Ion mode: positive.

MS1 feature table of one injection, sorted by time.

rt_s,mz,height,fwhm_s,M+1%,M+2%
191,623.211,3.7e1,2,-,-
192,192.064,2.6e1,3,-,-
192,574.239,2.3e1,3,-,-
192,186.961,2.1e1,19,-,-
192,209.095,2.0e1,4,-,-
193,420.137,5.2e1,2,-,-
193,443.029,2.5e1,4,-,-
193,442.016,2.5e1,2,-,-
194,111.024,2.0e1,5,-,-
194,363.163,1.7e1,4,-,-
194,267.133,3.9e1,4,-,-
194,743.191,3.0e1,3,-,-
194,177.055,2.8e1,5,-,-
194,302.126,2.0e1,3,-,-
196,728.227,1.7e1,3,-,-
197,111.020,2.2e1,4,-,-
198,338.092,5.2e1,3,-,-
198,374.227,2.9e1,4,-,-
199,441.101,5.6e1,4,-,-
199,383.100,3.1e1,5,-,-
200,513.058,2.6e1,3,-,-
200,305.158,1.8e1,2,-,-
200,261.143,5.1e1,3,-,-
201,265.156,7.4e1,2,-,-
201,781.432,3.3e1,2,-,-
201,263.141,2.7e1,4,-,-
202,111.020,2.3e1,3,-,-
202,581.152,4.6e1,5,-,-
202,145.088,2.1e1,3,-,-
204,599.159,6.7e1,5,-,-
204,743.214,1.7e1,4,-,-
205,743.204,2.2e1,6,-,-
206,341.145,3.3e1,4,-,-
206,158.963,7.2e1,103,-,-
206,147.044,3.3e1,2,-,-
207,147.048,3.9e1,6,-,-
207,141.961,3.7e1,19,-,-
207,259.114,3.3e1,8,-,-
208,787.233,7.5e1,4,41,-
209,197.082,3.3e1,2,-,-
209,227.177,1.9e1,2,-,-
209,581.156,1.7e1,4,-,-
211,130.968,4.6e1,8,-,-
211,614.351,2.1e1,3,-,-
213,457.115,3.8e1,4,26,-
213,334.034,7.7e1,3,-,-
213,163.098,6.1e1,4,-,-
213,743.210,4.8e1,3,-,-
213,594.800,4.3e1,3,74,-
213,342.174,3.2e1,4,-,-
213,541.158,1.9e1,4,-,-
214,117.091,7.3e1,3,-,-
214,363.106,5.5e1,3,-,-
214,370.205,4.1e1,2,-,-
215,377.180,4.5e1,3,-,-
215,295.129,4.3e1,3,-,-
216,597.146,4.7e1,7,-,-
216,1741.452,6.9e1,3,-,-
216,634.065,5.1e1,3,42,-
216,461.111,2.6e1,3,-,-
216,600.117,1.7e1,2,-,-
216,349.188,1.7e1,2,-,-
217,608.102,7.6e1,3,-,-
217,635.078,4.8e1,4,-,-
217,724.062,2.2e1,2,-,-
217,338.548,1.6e1,3,-,-
217,1217.219,3.1e1,2,-,-
219,130.160,1.9e1,4,-,-
219,368.110,1.7e1,3,-,-
219,391.100,5.0e1,3,-,-
220,565.155,2.2e1,7,-,-
220,727.209,3.4e1,3,-,-
220,445.225,2.0e1,3,-,-
221,191.143,4.5e1,3,-,-
222,280.080,2.3e1,3,-,-
222,366.282,1.7e1,3,-,-
222,141.961,3.3e1,9,-,-
222,263.138,2.3e1,6,-,-
223,401.159,6.9e1,3,-,-
223,773.214,5.8e1,3,-,-
223,655.187,2.9e1,3,-,-
224,437.198,6.9e1,3,-,-
225,727.215,3.2e1,2,-,-
225,111.020,2.8e1,14,-,-
225,667.845,2.1e1,4,-,-
227,452.160,3.5e1,3,-,-
227,245.187,3.4e1,3,-,-
227,619.103,3.2e1,5,-,-
227,986.297,1.8e1,4,-,-
228,607.601,5.8e1,4,-,-
228,407.165,4.9e1,7,-,-
228,1764.407,4.7e1,2,-,-
228,1763.429,4.2e1,4,-,-
228,461.110,2.6e1,6,-,-
228,601.118,1.9e1,5,-,-
228,608.104,7.9e1,6,46,-
228,585.167,7.6e1,4,-,-
228,614.143,6.3e1,6,34,-
228,1794.347,5.3e1,2,160,94
228,580.581,5.0e1,5,-,-
228,1797.383,3.5e1,4,-,-
228,724.052,2.3e1,4,-,-
228,338.546,2.1e1,7,-,-
228,1213.182,2.0e1,4,-,-
229,675.085,2.5e1,4,-,-
230,727.206,6.9e1,4,41,-
230,141.960,2.7e1,8,-,-
230,177.058,2.5e1,4,-,-
230,634.557,1.7e1,4,-,-
231,635.084,6.2e1,4,-,-
231,128.955,3.4e1,8,-,-
231,393.203,2.4e1,4,-,-
232,1744.431,2.2e1,2,-,-
232,318.039,2.0e1,5,-,-
232,629.133,1.7e1,5,-,-
232,1199.224,4.4e1,3,-,-
232,600.105,3.5e1,8,57,-
233,619.090,4.6e1,4,-,-
233,599.592,2.2e1,3,-,-
233,1762.410,1.6e1,3,-,-
233,1130.316,5.0e1,2,-,-
233,1152.294,3.5e1,3,-,-
233,618.074,2.9e1,3,-,-
234,1229.237,2.7e1,3,-,-
235,443.127,1.6e1,3,-,-
236,611.743,3.4e1,4,-,-
236,545.035,3.1e1,4,-,-
236,447.087,4.9e1,4,-,-
236,649.120,4.2e1,3,-,-
236,662.073,2.2e1,2,-,-
237,580.136,2.1e1,6,-,-
238,640.274,6.7e1,5,-,-
238,757.225,5.8e1,3,-,-
238,186.959,2.0e1,8,-,-
238,141.958,2.2e1,10,-,-
239,583.165,2.3e1,6,-,-
239,558.262,2.1e1,4,-,-
239,729.224,1.9e1,4,-,-
241,141.962,2.6e1,7,-,-
241,765.362,2.2e1,2,-,-
241,610.261,7.0e1,4,-,-
241,191.144,5.9e1,3,-,-
241,409.184,2.8e1,2,-,-
241,360.204,1.9e1,3,-,-
242,442.127,6.4e1,4,-,-
242,411.195,5.7e1,3,-,-
242,127.076,4.6e1,2,-,-
243,272.111,5.9e1,4,-,-
243,416.229,3.7e1,4,-,-
243,1184.221,7.7e1,2,-,-
243,452.230,4.3e1,3,-,-
243,708.067,2.5e1,3,-,-
243,310.034,2.0e1,2,-,-
244,618.066,7.5e1,2,-,-
244,592.109,6.2e1,3,-,-
244,1715.445,4.2e1,3,-,-
244,457.119,1.7e1,3,-,-
244,445.113,4.7e1,3,-,-
244,564.591,4.4e1,4,-,-
244,569.287,3.9e1,4,-,-
245,568.629,6.3e1,3,-,-
245,549.159,3.7e1,9,-,-
245,728.224,2.9e1,4,-,-
246,304.167,4.9e1,2,-,-
246,1408.190,3.9e1,3,-,-
246,481.978,2.1e1,3,-,-
246,728.037,2.0e1,4,-,-
246,293.070,5.7e1,2,-,-
246,361.059,5.6e1,5,-,-
247,471.090,7.8e1,3,-,-
248,151.039,5.2e1,3,-,-
248,128.956,3.2e1,4,-,-
248,481.091,2.5e1,4,-,-
248,159.102,5.8e1,3,-,-
248,883.412,1.7e1,2,-,-
249,691.646,3.6e1,2,-,-
249,691.977,2.0e1,3,-,-
249,619.068,5.6e1,3,40,-
250,1182.218,6.9e1,3,117,51
250,618.065,6.9e1,3,-,-
250,1693.464,6.0e1,3,-,-
250,619.081,4.4e1,5,51,-
250,603.112,3.4e1,5,-,-
250,1185.244,2.9e1,2,-,-
250,551.138,4.5e1,3,-,-
250,664.068,4.2e1,5,-,-
250,592.615,2.8e1,2,-,-
251,303.144,5.8e1,3,-,-
251,186.958,2.2e1,4,-,-
252,159.103,6.3e1,3,-,-
252,181.052,6.0e1,3,-,-
252,375.128,4.4e1,3,-,-
252,199.061,2.1e1,3,-,-
253,141.962,2.8e1,8,-,-
253,577.153,4.8e1,4,-,-
253,186.962,2.0e1,4,-,-
254,757.216,4.3e1,4,-,-
254,128.950,3.8e1,8,-,-
254,177.057,3.2e1,4,-,-
255,593.147,4.3e1,4,-,-
